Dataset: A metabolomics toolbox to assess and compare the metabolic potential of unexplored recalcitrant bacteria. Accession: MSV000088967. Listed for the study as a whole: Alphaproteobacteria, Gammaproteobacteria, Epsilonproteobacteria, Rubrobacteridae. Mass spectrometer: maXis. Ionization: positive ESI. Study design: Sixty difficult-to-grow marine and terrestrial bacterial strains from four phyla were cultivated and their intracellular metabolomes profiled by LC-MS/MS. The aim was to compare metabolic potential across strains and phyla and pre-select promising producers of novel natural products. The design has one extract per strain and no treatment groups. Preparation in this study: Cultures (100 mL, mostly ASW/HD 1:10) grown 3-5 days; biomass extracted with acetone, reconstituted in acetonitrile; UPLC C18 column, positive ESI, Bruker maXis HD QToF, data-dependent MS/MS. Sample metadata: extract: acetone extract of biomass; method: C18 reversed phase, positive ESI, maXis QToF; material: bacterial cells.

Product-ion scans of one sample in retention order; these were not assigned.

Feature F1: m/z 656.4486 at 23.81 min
656.4489/100 654.9296/1 654.4620/3 654.4341/1 625.4271/2
624.9244/6 624.4224/8 309.2809/1

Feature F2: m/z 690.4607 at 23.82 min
690.4615/100 688.4462/7 657.4521/3 656.9509/8 656.4500/10
624.9239/3 624.4227/6 309.2805/2 307.2633/2 227.2021/2

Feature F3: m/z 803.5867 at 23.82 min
803.5870/100 668.4481/2 226.9518/3 138.1037/2

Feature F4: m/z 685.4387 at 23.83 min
685.4371/100 683.4816/1 307.2641/1

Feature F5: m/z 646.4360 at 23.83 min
646.4348/100 644.4449/1 643.9415/1 309.2812/1 305.2485/1

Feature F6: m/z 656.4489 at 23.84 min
656.4482/100 654.9321/3 654.4625/2 654.4301/2 625.4283/2
624.9256/5 624.4222/6 309.2792/1

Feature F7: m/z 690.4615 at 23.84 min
690.4619/100 688.4487/3 657.4528/2 656.9509/5 656.4493/8
624.9248/2 624.4219/4 309.2780/1 307.2639/3 227.2017/2

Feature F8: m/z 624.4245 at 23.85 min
624.4220/100 309.2802/1

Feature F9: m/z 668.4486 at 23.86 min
668.4490/100 666.4582/1 665.9538/1 634.9382/1 634.4295/1
633.4272/1 602.4092/1 310.2838/1 309.2804/2 305.2494/1

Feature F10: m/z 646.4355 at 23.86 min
646.4355/100 643.9440/1 309.2799/1

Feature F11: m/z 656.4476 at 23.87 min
656.4484/100 654.9316/4 654.4604/2 654.4325/3 625.4262/2
624.9256/5 624.4214/6 309.2809/1

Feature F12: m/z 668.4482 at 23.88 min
668.4473/100 666.4579/1 665.9537/1 310.2812/1 309.2804/2
305.2477/1

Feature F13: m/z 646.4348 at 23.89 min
646.4353/100 309.2796/1 305.2489/1

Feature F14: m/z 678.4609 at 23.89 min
678.4609/100 676.9420/3 676.4741/2 676.4401/3 647.9410/1
647.4392/3 646.9368/10 646.4356/13 327.0789/1 309.2802/2

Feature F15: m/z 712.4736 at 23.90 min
712.4744/100 679.4655/6 678.9637/11 678.4621/15 647.4364/2
646.9382/5 646.4362/6 309.2805/2 307.2646/5 227.2014/3

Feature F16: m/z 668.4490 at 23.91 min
668.4478/100 666.4570/1 665.9557/1 310.2827/1 309.2799/2
305.2488/1

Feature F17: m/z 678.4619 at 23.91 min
678.4612/100 676.9429/4 676.4730/2 676.4406/4 647.9398/1
647.4395/3 646.9366/7 646.4360/10 327.0777/1 309.2796/1

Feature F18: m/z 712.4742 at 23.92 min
712.4750/100 679.9655/2 679.4653/4 678.9646/8 678.4612/10
677.4562/2 646.9369/3 646.4346/4 307.2649/4 227.2004/2

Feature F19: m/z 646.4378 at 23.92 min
646.4357/100 309.2804/1 305.2484/1

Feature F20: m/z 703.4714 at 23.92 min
703.4704/74 701.4793/33 700.9747/28 669.4511/37 668.9498/68
668.4481/100 362.9270/13 345.1474/19 226.9525/52 90.9772/20

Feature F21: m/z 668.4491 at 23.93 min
668.4490/100 666.4592/1 665.9564/1 309.2805/3 306.2519/1
305.2489/2

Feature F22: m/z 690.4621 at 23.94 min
690.4620/100 688.4739/1 656.4473/1 655.9412/1 655.4415/1
310.2831/1 309.2800/2 307.2642/1 305.2490/1

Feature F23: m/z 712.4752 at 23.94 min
712.4749/100 679.4642/3 678.9632/7 678.4617/10 677.4496/2
646.9366/2 646.4325/3 309.2803/2 307.2654/4 227.2019/2

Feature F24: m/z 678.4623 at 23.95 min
678.4613/100 676.9435/5 676.4404/4 647.4393/2 646.9374/6
646.4352/8 327.0801/1 309.2807/2 307.2648/1 270.9786/1

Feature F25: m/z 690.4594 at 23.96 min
690.4599/100 688.4717/1 687.9686/1 655.4370/1 310.2833/1
309.2796/3 307.2633/1 305.2480/1

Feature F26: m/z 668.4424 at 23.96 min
668.4478/100 666.4583/1 665.9559/1 309.2801/2 305.2482/1

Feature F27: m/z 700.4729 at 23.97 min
700.4743/100 698.9519/9 698.4514/9 669.4517/6 668.9499/17
668.4479/22 430.9160/3 362.9271/6 226.9518/10 90.9772/6

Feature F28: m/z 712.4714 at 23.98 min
712.4738/100 679.4641/2 678.9622/4 678.4603/8 677.9554/2
677.4526/3 646.4337/2 309.2798/2 307.2646/4 227.2020/2

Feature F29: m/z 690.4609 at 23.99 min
690.4620/100 688.4755/2 687.9671/1 655.4420/1 310.2831/1
309.2804/3 305.2495/2

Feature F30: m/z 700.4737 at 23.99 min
700.4747/100 698.9533/6 698.4532/7 669.4535/4 668.9504/9
668.4487/15 362.9272/4 309.2801/3 226.9521/6 90.9772/5

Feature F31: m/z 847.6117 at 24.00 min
847.6122/100 226.9516/3

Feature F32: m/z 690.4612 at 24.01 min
690.4609/100 688.4759/2 687.9696/2 310.2823/1 309.2808/3
306.2501/1 305.2482/2

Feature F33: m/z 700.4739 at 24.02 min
700.4739/100 698.9517/7 698.4526/7 669.4521/3 668.9496/7
668.4459/10 362.9271/4 309.2791/3 226.9514/7 90.9771/3

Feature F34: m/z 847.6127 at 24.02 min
847.6123/100 226.9513/3

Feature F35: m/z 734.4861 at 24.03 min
734.4866/100 701.4800/6 700.9745/12 700.4742/14 699.4644/2
668.9507/3 668.4477/5 309.2795/2 307.2631/4 227.2004/2

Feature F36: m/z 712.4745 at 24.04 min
712.4741/100 710.4920/1 678.4548/1 677.9557/1 677.4544/1
309.2797/4 307.2637/1 306.2516/1 305.2472/1 95.0857/1

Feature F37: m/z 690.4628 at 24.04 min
690.4608/100 688.4766/2 687.9694/2 310.2821/1 309.2787/3
305.2480/2

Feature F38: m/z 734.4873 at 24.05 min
734.4874/100 701.4769/4 700.9745/8 700.4746/11 699.4659/3
668.9497/3 668.4473/3 307.2640/5 227.2010/3 95.0860/2

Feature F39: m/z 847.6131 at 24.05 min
847.6128/100 712.4733/3

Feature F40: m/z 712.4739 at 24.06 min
712.4745/100 710.4865/1 709.9821/1 678.4506/1 677.9579/1
677.4533/1 310.2831/1 309.2800/3 306.2515/1 305.2489/2

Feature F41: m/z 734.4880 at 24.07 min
734.4874/100 701.4777/3 700.9755/6 700.4752/8 699.9679/3
699.4654/3 668.9490/2 668.4480/2 307.2650/4 227.2011/2

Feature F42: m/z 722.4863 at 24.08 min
722.4877/100 720.9647/17 720.4639/18 691.9685/3 691.4644/10
690.9629/22 690.4611/30 685.4360/2 309.2805/3 307.2666/2

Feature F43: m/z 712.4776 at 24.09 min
712.4742/100 710.4854/1 709.9825/2 677.4533/1 310.2828/1
309.2797/4 307.2642/1 306.2517/1 305.2486/2 93.0701/1

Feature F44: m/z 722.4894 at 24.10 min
722.4877/100 720.9650/11 720.4636/10 691.9664/1 691.4658/4
690.9620/12 690.4610/14 685.4359/2 309.2796/4 226.9516/1

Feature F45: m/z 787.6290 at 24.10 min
787.6272/100 722.4882/4 226.9534/4

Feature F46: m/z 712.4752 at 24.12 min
712.4749/100 710.4863/2 709.9819/2 677.4542/1 310.2852/1
309.2803/3 306.2520/1 305.2496/2 226.9527/1

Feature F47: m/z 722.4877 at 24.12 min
722.4877/100 720.9661/10 720.4648/10 691.4652/3 690.9633/8
690.4608/11 685.4375/2 325.2745/1 309.2802/3 307.2641/2

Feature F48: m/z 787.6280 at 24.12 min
787.6276/100 757.0002/2 756.5025/5 722.4847/3

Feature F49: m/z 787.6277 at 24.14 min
787.6268/100 757.0016/3 756.5015/4 722.9882/2 722.4848/2
226.9513/3

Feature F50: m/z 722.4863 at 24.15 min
722.4875/100 720.9641/10 720.4631/9 691.9668/1 691.4657/2
690.9621/7 690.4618/9 685.4384/1 309.2806/3 307.2648/1

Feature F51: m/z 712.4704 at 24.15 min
712.4741/100 710.4850/1 709.9826/2 310.2815/1 309.2802/3
306.2523/1 305.2486/2 226.9515/1

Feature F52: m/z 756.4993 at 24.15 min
756.5004/100 754.4979/3 723.4905/5 722.9899/13 722.4877/19
690.9622/4 690.4634/5 687.4760/3 307.2645/5 90.9767/3

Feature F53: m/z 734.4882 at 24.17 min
734.4879/100 731.9949/1 700.4726/1 699.9705/1 309.2803/4
307.2652/1 305.2490/3 226.9526/1

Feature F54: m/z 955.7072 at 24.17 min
955.7068/100 226.9527/3

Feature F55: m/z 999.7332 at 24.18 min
999.7336/100 997.6943/2 309.2808/2 226.9520/2

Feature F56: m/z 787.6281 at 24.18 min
787.6277/100 757.0039/2 756.5003/4 124.0873/2

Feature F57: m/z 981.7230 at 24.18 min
981.7220/100

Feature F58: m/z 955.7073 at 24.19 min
955.7068/100 226.9518/2

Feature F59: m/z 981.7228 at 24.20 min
981.7222/100 979.7073/1

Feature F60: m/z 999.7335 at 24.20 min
999.7321/100 997.6990/3 309.2788/3 307.2651/2 90.9768/2

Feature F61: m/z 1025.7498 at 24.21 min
1025.7482/100 1023.7137/2 955.7070/1 743.4907/1 226.9525/2

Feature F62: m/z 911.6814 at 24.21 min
911.6802/100

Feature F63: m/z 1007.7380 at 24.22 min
1007.7371/100 1005.7216/3 797.5036/1 226.9524/1

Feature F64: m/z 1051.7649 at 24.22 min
1051.7631/100 1049.7474/3 771.5223/2 769.5083/2 489.2676/1

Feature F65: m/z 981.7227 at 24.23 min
981.7219/100 979.6863/2

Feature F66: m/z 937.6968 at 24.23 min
937.6956/100

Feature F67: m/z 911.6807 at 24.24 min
911.6797/100

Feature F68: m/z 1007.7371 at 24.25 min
1007.7370/100 1005.7224/1 727.4991/1 725.4828/1

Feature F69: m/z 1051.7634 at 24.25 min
1051.7645/100 1049.7515/1 843.5450/1 841.5276/1 772.5258/1
771.5229/2 770.5094/1 769.5071/2

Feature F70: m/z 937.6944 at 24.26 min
937.6964/100

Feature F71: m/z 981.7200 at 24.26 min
981.7207/100 979.6853/7

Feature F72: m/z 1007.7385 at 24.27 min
1007.7384/100 727.4954/1 725.4815/1

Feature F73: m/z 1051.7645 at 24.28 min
1051.7633/100 1049.7504/1 843.5460/1 841.5294/1 772.5259/1
771.5234/2 770.5120/1 769.5078/1

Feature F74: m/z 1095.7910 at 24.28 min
1095.7897/100 1093.7728/1 1025.7484/1 816.5554/1 815.5464/3
814.5359/1 813.5331/2 226.9524/1

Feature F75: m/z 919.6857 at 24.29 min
919.6848/100 917.6609/3 226.9519/1

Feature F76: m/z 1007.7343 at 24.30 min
1007.7382/100 727.4957/1 725.4819/1

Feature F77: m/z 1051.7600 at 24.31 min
1051.7640/100 843.5449/1 772.5280/1 771.5229/2 770.5106/1
769.5057/2

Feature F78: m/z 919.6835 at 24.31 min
919.6858/100 917.6653/1 639.4468/1

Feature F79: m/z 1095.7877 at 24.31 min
1095.7905/100 901.5859/1 887.5731/1 885.5522/1 816.5519/2
815.5479/4 814.5384/2 813.5333/3 226.9536/1

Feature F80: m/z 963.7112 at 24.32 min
963.7105/100 681.4576/1

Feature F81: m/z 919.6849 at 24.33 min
919.6857/100 917.6612/1

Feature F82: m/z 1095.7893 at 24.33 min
1095.7905/100 816.5526/1 815.5491/4 814.5392/1 813.5342/2
226.9519/1

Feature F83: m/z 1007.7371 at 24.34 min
1007.7388/100 799.5190/1 797.5059/1 727.4994/1 725.4824/1

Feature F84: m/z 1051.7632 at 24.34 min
1051.7642/100 843.5461/1 841.5311/1 772.5285/1 771.5231/2
770.5126/1 769.5089/2

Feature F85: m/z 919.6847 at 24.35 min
919.6852/100

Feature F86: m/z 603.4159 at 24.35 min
603.4160/100 265.9633/1

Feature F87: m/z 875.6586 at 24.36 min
875.6592/100 430.9152/1 362.9272/1 226.9531/3 90.9771/1

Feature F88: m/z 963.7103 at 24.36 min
963.7103/100 961.6935/1

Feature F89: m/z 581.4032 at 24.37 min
581.4033/100 580.9262/2 580.4241/3

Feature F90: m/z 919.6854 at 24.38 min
919.6852/100

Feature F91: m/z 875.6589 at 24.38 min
875.6594/100 362.9269/1 226.9521/2 90.9771/1

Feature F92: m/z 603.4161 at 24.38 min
603.4160/100 309.2792/1 265.9638/1

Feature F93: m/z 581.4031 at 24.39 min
581.4029/100 580.9276/2 580.4236/6

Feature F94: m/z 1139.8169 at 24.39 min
1139.8159/100 859.5755/4 857.5582/4

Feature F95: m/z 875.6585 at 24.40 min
875.6583/100 430.9142/1 362.9272/1 226.9520/2 90.9772/1

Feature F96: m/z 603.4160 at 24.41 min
603.4168/100 265.9629/1

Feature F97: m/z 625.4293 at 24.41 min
625.4294/100 590.4076/1 309.2803/1 307.2634/1

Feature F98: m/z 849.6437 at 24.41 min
849.6436/100 625.9298/2 265.9632/3 226.9519/5 90.9763/2

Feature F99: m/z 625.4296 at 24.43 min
625.4296/100 309.2798/1 307.2650/1

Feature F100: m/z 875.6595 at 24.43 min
875.6590/100 362.9275/1 226.9520/1 90.9770/1
